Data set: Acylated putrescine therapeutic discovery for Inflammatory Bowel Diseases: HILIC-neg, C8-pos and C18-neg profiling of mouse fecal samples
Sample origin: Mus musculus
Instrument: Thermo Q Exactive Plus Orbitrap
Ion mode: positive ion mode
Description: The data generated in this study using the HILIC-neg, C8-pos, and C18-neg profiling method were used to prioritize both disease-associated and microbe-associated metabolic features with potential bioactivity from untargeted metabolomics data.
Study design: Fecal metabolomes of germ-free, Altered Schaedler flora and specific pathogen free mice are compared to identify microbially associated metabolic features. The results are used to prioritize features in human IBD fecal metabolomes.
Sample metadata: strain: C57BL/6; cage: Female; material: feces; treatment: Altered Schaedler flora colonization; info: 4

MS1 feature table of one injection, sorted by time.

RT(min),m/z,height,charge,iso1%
4.48,316.285,7.6e5,-,-
4.48,557.395,1.5e6,2,64
4.48,491.356,9.0e5,1,19
4.48,272.258,8.5e5,1,21
4.48,653.934,5.3e5,-,-
4.49,344.352,1.1e6,1,25
4.49,371.163,4.8e5,-,-
4.49,470.346,3.2e5,-,-
4.50,294.240,3.6e5,1,17
4.50,306.277,1.3e6,1,18
4.50,654.436,5.3e5,2,39
4.50,491.858,4.8e5,-,-
4.51,410.324,6.1e5,-,-
4.51,429.297,5.0e5,1,26
4.51,591.430,1.7e6,1,23
4.51,270.243,8.2e5,-,-
4.52,331.224,6.6e5,-,-
4.53,228.232,1.7e6,1,14
4.53,348.287,7.7e5,1,18
4.53,349.181,6.5e5,1,20
4.53,441.321,6.1e5,-,-
4.53,409.331,5.4e5,1,18
4.53,227.128,5.0e5,-,-
4.53,516.306,4.2e5,1,37
4.53,431.313,9.0e5,1,29
4.54,449.154,6.1e5,1,26
4.54,450.358,3.1e5,1,32
4.54,409.271,5.7e5,1,31
4.55,394.329,1.5e6,1,26
4.55,419.277,3.7e5,1,29
4.55,326.305,5.7e5,-,-
4.55,527.367,4.0e5,2,50
4.56,237.164,4.4e5,-,-
4.56,312.326,1.9e6,1,21
4.56,390.298,5.7e5,1,23
4.56,368.316,7.0e5,1,20
4.56,616.444,3.1e5,2,67
4.57,360.362,8.0e5,1,28
4.57,766.531,3.1e5,1,49
4.58,678.479,1.0e6,1,42
